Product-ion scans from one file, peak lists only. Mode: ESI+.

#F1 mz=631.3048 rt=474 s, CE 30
{72.081, 85%}; {84.045, 37%}; {90.055, 9%}; {101.071, 78%}; {129.066, 11%}; {175.072, 13%}
{200.103, 100%}; {201.087, 58%}; {216.098, 11%}; {218.114, 59%}; {228.135, 22%}; {240.098, 36%}
{256.129, 31%}; {257.124, 13%}; {258.109, 20%}; {262.253, 20%}; {264.269, 53%}; {282.279, 10%}
{311.135, 18%}; {312.119, 14%}; {315.166, 12%}; {328.162, 29%}; {329.146, 22%}; {345.140, 11%}
{346.172, 10%}; {402.198, 10%}; {612.607, 30%}; {613.611, 16%}

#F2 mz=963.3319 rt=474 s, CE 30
{72.081, 45%}; {87.055, 21%}; {214.119, 22%}; {230.077, 60%}; {240.134, 48%}; {244.093, 61%}
{268.129, 45%}; {327.093, 22%}; {337.150, 27%}; {344.121, 30%}; {354.177, 23%}; {359.120, 30%}
{373.135, 28%}; {382.172, 76%}; {437.145, 25%}; {469.087, 27%}; {473.163, 21%}; {480.171, 22%}
{497.199, 100%}; {552.172, 62%}; {566.220, 21%}; {584.114, 36%}; {594.215, 23%}; {611.242, 26%}
{649.189, 36%}; {698.157, 24%}; {740.284, 77%}; {741.287, 25%}

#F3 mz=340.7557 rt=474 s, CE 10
{72.081, 4%}; {76.039, 2%}; {80.948, 1%}; {187.071, 1%}; {240.134, 2%}; {258.943, 3%}
{275.924, 1%}; {276.954, 15%}; {290.099, 1%}; {294.928, 2%}; {294.965, 10%}; {298.877, 3%}
{298.936, 1%}; {299.970, 1%}; {316.887, 1%}; {316.985, 4%}; {317.982, 1%}; {320.048, 1%}
{323.102, 6%}; {325.098, 1%}; {329.077, 1%}; {329.407, 1%}; {334.752, 7%}; {334.996, 1%}
{335.080, 19%}; {335.415, 7%}; {335.749, 2%}; {340.756, 100%}

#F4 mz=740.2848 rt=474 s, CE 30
{70.029, 19%}; {72.080, 100%}; {87.055, 26%}; {88.039, 8%}; {185.055, 8%}; {202.082, 7%}
{212.066, 18%}; {213.050, 9%}; {214.118, 18%}; {226.082, 20%}; {230.077, 33%}; {240.134, 54%}
{244.093, 32%}; {268.129, 21%}; {309.083, 10%}; {312.119, 8%}; {324.082, 8%}; {327.093, 11%}
{337.150, 31%}; {341.109, 9%}; {342.093, 8%}; {344.120, 11%}; {354.177, 9%}; {359.120, 25%}
{382.172, 18%}; {438.125, 6%}; {473.163, 9%}; {497.199, 15%}

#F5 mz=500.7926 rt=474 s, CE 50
{82.065, 3%}; {86.096, 2%}; {100.076, 2%}; {102.091, 3%}; {110.060, 4%}; {110.071, 4%}
{110.096, 6%}; {118.086, 3%}; {126.091, 3%}; {153.102, 7%}; {154.086, 100%}; {155.089, 6%}
{171.113, 10%}; {172.097, 23%}; {173.100, 2%}; {184.120, 3%}; {196.145, 10%}; {197.128, 23%}
{214.155, 3%}; {215.139, 4%}; {367.235, 2%}; {500.793, 18%}

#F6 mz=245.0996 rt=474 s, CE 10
{83.021, 1%}; {86.096, 1%}; {143.997, 1%}; {144.992, 1%}; {162.008, 2%}; {163.003, 2%}
{180.976, 1%}; {181.013, 1%}; {203.034, 1%}; {203.052, 1%}; {203.904, 2%}; {203.993, 1%}
{204.029, 3%}; {204.967, 6%}; {205.002, 1%}; {205.025, 1%}; {221.033, 1%}; {221.914, 3%}
{221.931, 1%}; {221.982, 2%}; {222.019, 1%}; {222.920, 1%}; {222.944, 1%}; {222.977, 2%}
{223.013, 1%}; {240.910, 1%}; {241.002, 1%}; {245.100, 100%}

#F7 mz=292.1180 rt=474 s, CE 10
{80.947, 1%}; {154.086, 15%}; {155.089, 1%}; {162.049, 1%}; {172.096, 2%}; {227.973, 1%}
{228.913, 1%}; {229.001, 1%}; {232.928, 2%}; {250.899, 1%}; {250.938, 1%}; {250.972, 1%}
{251.006, 1%}; {251.022, 1%}; {251.044, 1%}; {251.072, 1%}; {251.938, 1%}; {251.976, 2%}
{251.994, 1%}; {268.049, 1%}; {268.965, 1%}; {268.994, 1%}; {269.016, 1%}; {269.032, 1%}
{269.044, 1%}; {269.083, 1%}; {274.950, 1%}; {292.118, 100%}

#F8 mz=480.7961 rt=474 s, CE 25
{154.086, 4%}; {171.113, 3%}; {172.097, 6%}; {173.100, 1%}; {214.155, 1%}; {215.139, 3%}
{300.702, 1%}; {342.201, 1%}; {373.732, 1%}; {385.755, 1%}; {386.256, 1%}; {470.807, 2%}
{471.791, 1%}; {472.288, 1%}; {480.796, 100%}

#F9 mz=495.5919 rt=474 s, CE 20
{104.107, 15%}; {110.071, 47%}; {138.066, 9%}; {175.119, 4%}; {184.073, 15%}; {223.155, 31%}
{251.150, 68%}; {252.154, 7%}; {286.685, 10%}; {287.187, 3%}; {304.177, 10%}; {322.188, 11%}
{351.207, 18%}; {351.708, 6%}; {447.145, 3%}; {478.328, 5%}; {484.662, 8%}; {485.163, 6%}
{495.591, 100%}

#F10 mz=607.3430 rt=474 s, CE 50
{58.065, 2%}; {82.065, 5%}; {100.076, 3%}; {110.060, 5%}; {110.096, 8%}; {118.086, 2%}
{126.091, 6%}; {136.076, 3%}; {153.102, 12%}; {154.086, 100%}; {155.090, 8%}; {171.113, 14%}
{172.097, 13%}; {196.144, 10%}; {197.128, 18%}; {533.305, 15%}; {589.332, 10%}; {607.343, 51%}

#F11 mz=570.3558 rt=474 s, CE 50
{110.096, 4%}; {118.086, 3%}; {126.091, 3%}; {136.076, 3%}; {153.102, 13%}; {154.086, 100%}
{155.089, 8%}; {171.113, 26%}; {172.097, 28%}; {196.144, 11%}; {197.128, 15%}; {214.155, 4%}
{215.139, 2%}; {269.174, 2%}; {324.193, 2%}; {341.219, 3%}; {366.251, 2%}; {367.234, 2%}
{384.262, 2%}

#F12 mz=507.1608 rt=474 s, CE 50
{70.063, 2%}; {210.090, 12%}; {224.106, 5%}; {226.085, 17%}; {227.116, 4%}; {243.111, 4%}
{254.080, 100%}; {255.083, 8%}; {267.111, 2%}; {269.127, 6%}; {285.122, 2%}

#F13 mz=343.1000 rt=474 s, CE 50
{55.053, 10%}; {56.964, 42%}; {57.069, 18%}; {67.053, 28%}; {70.064, 15%}; {72.080, 24%}
{79.053, 18%}; {80.947, 12%}; {81.069, 77%}; {84.079, 10%}; {84.959, 32%}; {85.027, 38%}
{85.064, 100%}; {102.969, 12%}; {107.085, 10%}; {109.064, 19%}; {119.018, 13%}; {130.932, 18%}
{148.943, 20%}; {158.927, 15%}; {167.067, 20%}; {176.938, 45%}; {192.910, 14%}; {194.948, 17%}
{198.920, 21%}; {202.953, 29%}; {204.888, 10%}; {220.964, 29%}

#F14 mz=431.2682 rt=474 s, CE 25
{154.086, 67%}; {155.089, 6%}; {171.113, 8%}; {172.097, 100%}; {173.100, 7%}; {184.121, 5%}
{197.128, 20%}; {215.139, 90%}; {216.142, 8%}; {288.191, 3%}; {306.203, 19%}; {327.713, 4%}
{328.204, 17%}; {328.707, 5%}; {336.719, 8%}; {337.210, 56%}; {337.711, 21%}; {358.240, 7%}
{358.730, 30%}; {359.233, 9%}; {367.245, 12%}; {385.245, 9%}; {391.737, 5%}; {400.741, 5%}
{422.263, 38%}; {422.765, 15%}; {423.266, 4%}; {431.269, 11%}

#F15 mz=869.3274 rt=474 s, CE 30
{70.029, 21%}; {72.081, 100%}; {87.055, 25%}; {88.039, 14%}; {185.056, 7%}; {202.082, 8%}
{212.067, 12%}; {213.051, 11%}; {214.119, 19%}; {226.082, 11%}; {230.077, 39%}; {240.134, 58%}
{241.082, 17%}; {244.093, 18%}; {259.092, 9%}; {268.129, 22%}; {309.083, 8%}; {312.119, 9%}
{326.109, 7%}; {327.093, 15%}; {337.151, 30%}; {344.120, 12%}; {354.177, 10%}; {355.125, 17%}
{359.120, 10%}; {373.135, 8%}; {382.172, 22%}; {497.199, 17%}

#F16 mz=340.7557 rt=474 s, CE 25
{60.045, 10%}; {72.081, 100%}; {76.039, 11%}; {84.045, 84%}; {87.055, 10%}; {88.039, 7%}
{97.101, 4%}; {102.055, 11%}; {129.102, 5%}; {141.066, 6%}; {169.061, 7%}; {187.071, 11%}
{204.933, 5%}; {219.076, 8%}; {232.084, 26%}; {240.134, 9%}; {258.944, 6%}; {263.237, 6%}
{268.076, 8%}; {276.954, 38%}; {280.263, 5%}; {281.084, 6%}; {290.099, 8%}; {294.965, 23%}
{297.039, 7%}; {298.274, 13%}; {316.983, 9%}; {323.102, 18%}

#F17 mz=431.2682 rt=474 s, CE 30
{98.984, 4%}; {154.086, 100%}; {155.090, 7%}; {171.113, 11%}; {172.097, 83%}; {173.100, 5%}
{184.121, 5%}; {197.128, 32%}; {214.155, 3%}; {215.139, 80%}; {216.143, 7%}; {245.150, 4%}
{270.182, 3%}; {288.192, 8%}; {306.203, 20%}; {327.713, 4%}; {328.206, 7%}; {328.707, 4%}
{336.719, 4%}; {337.211, 18%}; {337.712, 4%}; {358.732, 8%}; {367.234, 4%}; {385.245, 11%}
{403.255, 3%}

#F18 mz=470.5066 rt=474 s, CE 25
{80.946, 5%}; {82.943, 2%}; {86.095, 8%}; {110.069, 2%}; {129.100, 3%}; {157.132, 3%}
{263.137, 1%}; {274.118, 4%}; {282.904, 5%}; {314.156, 5%}; {327.653, 12%}; {328.154, 4%}
{349.173, 2%}; {363.171, 9%}; {363.672, 4%}; {400.727, 1%}; {405.716, 2%}; {419.713, 2%}
{424.841, 2%}; {429.765, 1%}; {442.799, 1%}; {447.778, 1%}; {454.927, 2%}; {457.270, 7%}
{457.771, 3%}; {466.250, 5%}; {466.500, 4%}; {470.506, 100%}

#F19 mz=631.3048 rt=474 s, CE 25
{72.081, 50%}; {84.045, 16%}; {101.071, 54%}; {175.071, 9%}; {200.103, 88%}; {201.087, 47%}
{218.114, 100%}; {228.135, 19%}; {240.098, 28%}; {256.129, 32%}; {257.124, 18%}; {258.109, 12%}
{262.253, 16%}; {264.268, 41%}; {274.140, 10%}; {311.135, 14%}; {312.119, 10%}; {328.161, 44%}
{329.146, 35%}; {346.172, 23%}; {400.182, 16%}; {402.198, 15%}; {417.209, 24%}; {513.231, 9%}
{516.279, 9%}; {531.241, 20%}; {612.607, 25%}; {613.611, 13%}

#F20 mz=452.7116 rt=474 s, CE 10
{127.086, 4%}; {155.081, 7%}; {375.674, 1%}; {439.193, 2%}; {452.711, 100%}

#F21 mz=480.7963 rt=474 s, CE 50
{70.065, 3%}; {82.065, 3%}; {110.060, 3%}; {110.096, 4%}; {126.091, 4%}; {153.102, 31%}
{154.086, 100%}; {155.089, 12%}; {171.113, 11%}; {172.097, 9%}; {196.144, 13%}; {197.128, 17%}
{214.155, 12%}; {215.139, 8%}; {373.731, 3%}; {384.261, 2%}

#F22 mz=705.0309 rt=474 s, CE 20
{84.081, 4%}; {101.107, 1%}; {106.050, 5%}; {129.102, 36%}; {130.106, 2%}; {187.071, 3%}
{209.092, 1%}; {217.082, 2%}; {225.134, 1%}; {226.118, 6%}; {235.092, 1%}; {243.145, 11%}
{292.114, 2%}; {363.151, 2%}; {436.254, 1%}; {447.756, 1%}; {453.282, 5%}; {554.821, 3%}
{555.323, 2%}; {619.845, 2%}; {670.016, 4%}; {670.351, 4%}; {670.684, 4%}; {671.019, 1%}
{683.371, 1%}; {699.028, 2%}; {699.358, 3%}; {705.030, 100%}

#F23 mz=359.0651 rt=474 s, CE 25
{80.947, 5%}; {95.084, 4%}; {98.975, 8%}; {116.985, 11%}; {148.975, 19%}; {161.018, 6%}
{166.986, 11%}; {172.975, 6%}; {183.032, 5%}; {190.986, 39%}; {201.043, 25%}; {204.932, 7%}
{208.996, 8%}; {219.054, 8%}; {225.043, 20%}; {239.022, 12%}; {243.054, 33%}; {257.033, 100%}
{258.036, 7%}; {258.943, 7%}; {266.932, 7%}; {275.043, 40%}; {276.954, 39%}; {284.942, 4%}
{294.927, 5%}; {294.965, 22%}; {299.043, 41%}; {335.850, 5%}

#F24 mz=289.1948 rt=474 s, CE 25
{90.976, 2%}; {117.085, 100%}; {168.102, 6%}; {237.908, 4%}; {253.174, 9%}; {271.184, 7%}
{289.195, 4%}

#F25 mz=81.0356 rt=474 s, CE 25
{53.039, 4%}; {54.034, 2%}; {56.965, 100%}

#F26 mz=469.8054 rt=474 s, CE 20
{154.086, 6%}; {171.113, 10%}; {172.097, 17%}; {173.100, 2%}; {215.139, 3%}; {232.165, 3%}
{290.694, 3%}; {342.202, 3%}; {354.227, 3%}; {375.747, 11%}; {376.247, 3%}; {384.260, 7%}
{384.761, 3%}; {439.279, 13%}; {439.780, 4%}; {460.800, 33%}; {461.302, 13%}; {461.802, 4%}
{469.805, 100%}

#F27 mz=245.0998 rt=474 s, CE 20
{82.026, 3%}; {84.960, 5%}; {86.096, 3%}; {114.972, 5%}; {132.982, 5%}; {143.997, 4%}
{144.992, 4%}; {161.961, 3%}; {162.007, 10%}; {163.003, 9%}; {175.908, 6%}; {175.977, 2%}
{176.972, 19%}; {179.987, 2%}; {180.976, 2%}; {193.919, 3%}; {194.982, 8%}; {203.904, 11%}
{204.933, 2%}; {204.967, 5%}; {220.906, 2%}; {221.915, 5%}; {221.931, 3%}; {222.019, 2%}
{222.900, 2%}; {226.954, 3%}; {240.910, 2%}; {245.100, 100%}

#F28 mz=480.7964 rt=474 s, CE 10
{479.815, 5%}; {480.312, 3%}; {480.796, 100%}

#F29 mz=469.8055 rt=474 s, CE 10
{460.800, 2%}; {469.805, 100%}

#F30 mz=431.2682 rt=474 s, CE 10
{172.097, 2%}; {215.138, 1%}; {337.210, 1%}; {422.263, 6%}; {422.765, 2%}; {431.268, 100%}

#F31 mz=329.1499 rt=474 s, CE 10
{136.076, 38%}; {166.086, 4%}; {178.228, 6%}; {247.893, 5%}; {264.873, 20%}; {265.903, 26%}
{282.884, 10%}; {283.175, 4%}; {283.913, 2%}; {287.888, 14%}; {288.888, 2%}; {288.920, 4%}
{305.857, 4%}; {305.898, 7%}; {305.935, 4%}; {306.902, 4%}; {312.123, 4%}; {323.887, 1%}
{329.150, 100%}

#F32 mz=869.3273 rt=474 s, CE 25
{70.029, 20%}; {72.081, 100%}; {87.055, 33%}; {212.066, 15%}; {214.118, 40%}; {226.082, 19%}
{230.077, 83%}; {240.134, 95%}; {241.082, 32%}; {244.093, 54%}; {259.092, 33%}; {268.129, 53%}
{312.119, 17%}; {326.109, 17%}; {327.093, 37%}; {337.150, 52%}; {344.120, 36%}; {354.177, 34%}
{355.125, 58%}; {356.108, 27%}; {359.119, 29%}; {373.135, 63%}; {382.172, 85%}; {408.151, 18%}
{479.188, 15%}; {480.171, 16%}; {497.199, 64%}; {740.284, 20%}

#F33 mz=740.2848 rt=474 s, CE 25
{70.029, 17%}; {72.080, 100%}; {87.055, 31%}; {212.066, 24%}; {214.118, 37%}; {226.082, 43%}
{230.077, 65%}; {240.134, 90%}; {244.093, 92%}; {268.129, 48%}; {309.083, 13%}; {312.119, 15%}
{326.109, 16%}; {327.093, 28%}; {337.150, 57%}; {341.109, 19%}; {342.093, 20%}; {344.120, 41%}
{354.177, 33%}; {359.119, 69%}; {382.172, 77%}; {408.151, 17%}; {455.152, 16%}; {456.135, 16%}
{473.163, 34%}; {480.172, 14%}; {497.199, 55%}; {740.285, 26%}

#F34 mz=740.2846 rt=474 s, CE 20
{72.081, 14%}; {87.055, 6%}; {214.118, 11%}; {226.082, 20%}; {230.077, 22%}; {240.134, 21%}
{244.093, 64%}; {268.129, 17%}; {326.109, 7%}; {327.093, 10%}; {337.150, 13%}; {341.109, 7%}
{342.093, 9%}; {344.120, 20%}; {354.177, 16%}; {359.120, 40%}; {382.172, 50%}; {455.152, 7%}
{456.135, 10%}; {473.163, 22%}; {480.172, 8%}; {497.199, 39%}; {566.220, 7%}; {594.215, 7%}
{611.242, 10%}; {722.274, 6%}; {723.260, 6%}; {740.285, 100%}

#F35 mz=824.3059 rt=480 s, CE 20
{87.055, 13%}; {166.086, 7%}; {223.108, 10%}; {230.077, 58%}; {244.093, 36%}; {259.092, 9%}
{326.110, 7%}; {327.093, 30%}; {334.140, 6%}; {344.120, 32%}; {352.150, 14%}; {359.120, 8%}
{373.135, 36%}; {382.172, 6%}; {445.168, 15%}; {455.152, 8%}; {456.136, 20%}; {463.182, 8%}
{473.163, 100%}; {474.166, 6%}; {481.193, 10%}; {557.185, 8%}; {567.168, 6%}; {585.179, 21%}
{602.205, 44%}; {642.200, 7%}; {659.227, 6%}; {824.305, 15%}

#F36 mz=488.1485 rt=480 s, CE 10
{488.148, 100%}

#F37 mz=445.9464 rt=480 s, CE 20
{72.080, 14%}; {86.096, 24%}; {88.039, 99%}; {110.071, 40%}; {156.076, 29%}; {185.055, 100%}
{201.123, 18%}; {203.066, 88%}; {213.098, 13%}; {231.061, 87%}; {339.172, 11%}; {346.088, 22%}
{350.157, 14%}; {398.858, 16%}; {426.685, 48%}; {426.935, 42%}; {427.186, 20%}; {435.534, 32%}
{435.868, 24%}; {436.941, 13%}; {437.188, 40%}; {437.438, 29%}; {437.691, 24%}; {441.444, 19%}
{441.538, 40%}; {441.694, 16%}; {441.872, 27%}; {445.947, 35%}

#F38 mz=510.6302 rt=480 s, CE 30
{72.080, 16%}; {209.053, 4%}; {240.134, 5%}; {307.137, 5%}; {330.073, 4%}; {335.067, 7%}
{344.071, 23%}; {353.076, 11%}; {369.056, 7%}; {377.069, 4%}; {386.083, 4%}; {395.096, 16%}
{396.095, 14%}; {400.080, 6%}; {409.094, 26%}; {450.112, 5%}; {453.117, 11%}; {459.117, 26%}
{462.131, 5%}; {464.109, 5%}; {469.088, 14%}; {473.114, 63%}; {474.116, 7%}; {480.123, 3%}
{482.119, 26%}; {493.113, 22%}; {502.122, 100%}; {503.118, 6%}

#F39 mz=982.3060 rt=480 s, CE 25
{224.027, 10%}; {321.049, 5%}; {437.144, 30%}; {451.076, 5%}; {463.160, 7%}; {469.087, 38%}
{486.113, 32%}; {494.082, 5%}; {534.161, 9%}; {535.145, 11%}; {552.172, 100%}; {553.175, 8%}
{566.103, 25%}; {584.114, 62%}; {585.117, 5%}; {601.140, 10%}; {623.125, 5%}; {631.177, 5%}
{649.188, 68%}; {650.191, 8%}; {667.198, 7%}; {680.146, 11%}; {698.157, 44%}; {699.159, 6%}
{778.230, 30%}; {907.273, 8%}; {964.294, 12%}; {982.306, 55%}

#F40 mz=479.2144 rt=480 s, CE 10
{253.092, 1%}; {263.138, 1%}; {470.209, 1%}; {479.214, 100%}

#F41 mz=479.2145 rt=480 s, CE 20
{70.064, 6%}; {110.070, 2%}; {225.098, 4%}; {235.082, 1%}; {236.066, 3%}; {253.092, 30%}
{254.096, 3%}; {263.138, 44%}; {264.142, 6%}; {306.119, 1%}; {324.130, 7%}; {348.147, 3%}
{372.166, 2%}; {395.167, 3%}; {396.674, 2%}; {400.197, 1%}; {405.680, 5%}; {406.181, 2%}
{421.701, 7%}; {422.202, 3%}; {443.204, 3%}; {456.211, 1%}; {461.696, 4%}; {462.197, 2%}
{470.209, 13%}; {470.710, 7%}; {471.208, 2%}; {479.214, 100%}

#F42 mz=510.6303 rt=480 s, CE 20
{209.053, 12%}; {227.063, 5%}; {307.137, 14%}; {335.067, 15%}; {459.121, 8%}; {473.114, 64%}
{482.119, 6%}; {501.124, 7%}; {502.123, 100%}; {503.113, 7%}

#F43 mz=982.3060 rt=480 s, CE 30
{268.023, 9%}; {286.034, 18%}; {321.050, 19%}; {323.102, 18%}; {339.060, 7%}; {341.112, 8%}
{365.039, 18%}; {394.055, 9%}; {437.145, 71%}; {451.076, 21%}; {463.160, 16%}; {469.087, 65%}
{486.114, 33%}; {494.082, 9%}; {534.161, 17%}; {535.145, 13%}; {552.172, 100%}; {553.175, 11%}
{566.103, 34%}; {584.114, 39%}; {631.178, 7%}; {649.188, 55%}; {650.191, 8%}; {667.199, 11%}
{680.146, 11%}; {698.157, 23%}; {778.231, 10%}; {982.307, 8%}

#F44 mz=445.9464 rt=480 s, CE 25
{72.080, 29%}; {86.096, 37%}; {88.039, 100%}; {110.071, 93%}; {143.045, 8%}; {156.076, 53%}
{159.076, 9%}; {185.055, 96%}; {195.087, 9%}; {201.123, 32%}; {203.066, 57%}; {213.098, 27%}
{229.118, 9%}; {231.061, 44%}; {249.098, 8%}; {267.108, 8%}; {339.172, 10%}; {346.088, 11%}
{350.157, 20%}; {398.858, 17%}; {423.697, 9%}; {426.685, 13%}; {426.935, 11%}; {435.534, 24%}
{435.868, 18%}; {437.693, 14%}; {441.538, 15%}; {441.872, 10%}

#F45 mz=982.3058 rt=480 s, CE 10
{982.305, 100%}

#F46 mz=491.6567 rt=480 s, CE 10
{491.656, 100%}

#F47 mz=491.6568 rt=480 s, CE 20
{358.095, 1%}; {440.143, 3%}; {454.141, 6%}; {463.146, 3%}; {482.651, 3%}; {483.146, 3%}
{491.656, 100%}

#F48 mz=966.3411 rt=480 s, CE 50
{109.037, 5%}; {155.042, 12%}; {227.064, 9%}; {235.032, 7%}; {238.079, 28%}; {249.048, 14%}
{252.059, 6%}; {262.116, 22%}; {266.074, 26%}; {267.059, 9%}; {284.085, 35%}; {289.127, 11%}
{307.138, 13%}; {333.153, 15%}; {350.095, 6%}; {359.132, 20%}; {360.164, 15%}; {367.122, 23%}
{376.159, 44%}; {396.101, 7%}; {404.154, 25%}; {413.128, 21%}; {421.180, 10%}; {447.196, 100%}
{448.200, 9%}; {453.122, 6%}; {470.149, 11%}; {519.180, 13%}

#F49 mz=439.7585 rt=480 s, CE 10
{438.948, 2%}; {439.194, 8%}; {439.280, 4%}; {439.378, 2%}; {439.528, 1%}; {439.758, 100%}
{440.258, 43%}

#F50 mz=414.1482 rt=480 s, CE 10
{397.294, 1%}; {414.148, 100%}

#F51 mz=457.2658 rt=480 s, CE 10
{229.155, 100%}; {230.158, 7%}; {457.266, 40%}

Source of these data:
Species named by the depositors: Homo sapiens
Dataset: Recurrent unidentified spectra of human plasma (consensus spectra)
